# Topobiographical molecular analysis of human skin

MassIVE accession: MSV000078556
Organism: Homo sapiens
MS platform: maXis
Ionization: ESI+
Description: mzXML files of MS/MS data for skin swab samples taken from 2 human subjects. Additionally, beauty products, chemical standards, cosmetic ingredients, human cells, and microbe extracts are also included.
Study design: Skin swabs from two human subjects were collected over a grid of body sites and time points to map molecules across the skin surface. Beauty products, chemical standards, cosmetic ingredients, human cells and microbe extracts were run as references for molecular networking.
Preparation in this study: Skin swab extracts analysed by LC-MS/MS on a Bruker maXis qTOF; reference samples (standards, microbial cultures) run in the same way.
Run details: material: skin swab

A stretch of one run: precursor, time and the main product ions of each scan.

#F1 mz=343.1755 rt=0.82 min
* 105.033 / 776
* 106.037 / 92
* 106.059 / 50
* 143.880 / 50
* 159.091 / 68
* 162.062 / 52
* 163.075 / 999
* 164.079 / 123
* 177.042 / 50
* 183.101 / 115
* 185.934 / 55
* 221.115 / 52
* 239.006 / 66
* 245.103 / 52
* 265.076 / 52
* 309.208 / 58
* 311.232 / 58
* 326.005 / 50

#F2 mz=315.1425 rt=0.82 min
* 105.033 / 435
* 106.038 / 60
* 119.051 / 57
* 121.043 / 66
* 149.059 / 999
* 150.065 / 145
* 153.132 / 57
* 157.079 / 82
* 183.020 / 57
* 183.104 / 55
* 187.112 / 63
* 197.017 / 60
* 203.020 / 66
* 229.115 / 71
* 237.065 / 66
* 254.143 / 60
* 258.108 / 57
* 313.115 / 63

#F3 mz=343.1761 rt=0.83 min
* 105.033 / 262
* 163.076 / 999
* 164.080 / 99
* 183.099 / 103

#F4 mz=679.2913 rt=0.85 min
* 105.029 / 43
* 118.068 / 72
* 133.094 / 54
* 150.065 / 45
* 226.083 / 45
* 261.103 / 52
* 265.021 / 54
* 276.847 / 43
* 331.394 / 57
* 337.105 / 487
* 338.108 / 120
* 364.214 / 48
* 365.134 / 999
* 365.331 / 43
* 366.141 / 256
* 367.135 / 57

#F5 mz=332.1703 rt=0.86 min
* 105.033 / 291
* 149.060 / 999
* 150.062 / 199
* 259.060 / 67

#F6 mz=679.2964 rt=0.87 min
* 337.104 / 390
* 338.108 / 157
* 365.136 / 999
* 366.138 / 204

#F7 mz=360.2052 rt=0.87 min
* 105.034 / 262
* 106.035 / 90
* 163.075 / 999
* 164.080 / 122

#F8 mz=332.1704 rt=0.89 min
* 105.033 / 214
* 149.060 / 999
* 150.064 / 110

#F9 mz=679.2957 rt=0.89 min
* 106.036 / 58
* 163.073 / 53
* 188.090 / 79
* 229.082 / 55
* 243.090 / 55
* 263.999 / 55
* 315.964 / 55
* 337.106 / 494
* 338.109 / 132
* 339.106 / 108
* 351.010 / 66
* 365.136 / 999
* 366.139 / 602
* 438.021 / 61
* 475.681 / 63
* 536.081 / 71
* 543.120 / 63
* 619.993 / 69

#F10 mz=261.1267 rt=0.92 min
* 95.081 / 366
* 132.103 / 999
* 133.105 / 383
* 141.099 / 350
* 144.109 / 416
* 145.070 / 450
* 149.060 / 416
* 153.058 / 350
* 170.054 / 333
* 173.112 / 350
* 186.002 / 366
* 198.109 / 583
* 199.032 / 333
* 219.055 / 366
* 220.082 / 350
* 221.203 / 383
* 235.079 / 350
* 245.117 / 383

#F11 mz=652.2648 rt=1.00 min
* 105.031 / 53
* 200.101 / 53
* 212.068 / 55
* 233.065 / 46
* 239.963 / 55
* 329.143 / 55
* 337.104 / 999
* 338.106 / 192
* 339.093 / 46
* 339.126 / 48
* 344.943 / 50
* 348.092 / 53
* 385.273 / 50
* 433.046 / 46
* 435.133 / 46
* 511.084 / 46
* 586.117 / 50
* 649.824 / 48

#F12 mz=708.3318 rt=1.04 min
* 127.040 / 91
* 155.069 / 84
* 157.168 / 84
* 173.075 / 91
* 206.105 / 84
* 215.028 / 103
* 341.231 / 80
* 363.194 / 76
* 365.138 / 999
* 366.141 / 330
* 379.910 / 84
* 381.019 / 91
* 385.027 / 80
* 459.137 / 76
* 471.070 / 80
* 487.808 / 87
* 540.986 / 87
* 647.156 / 87
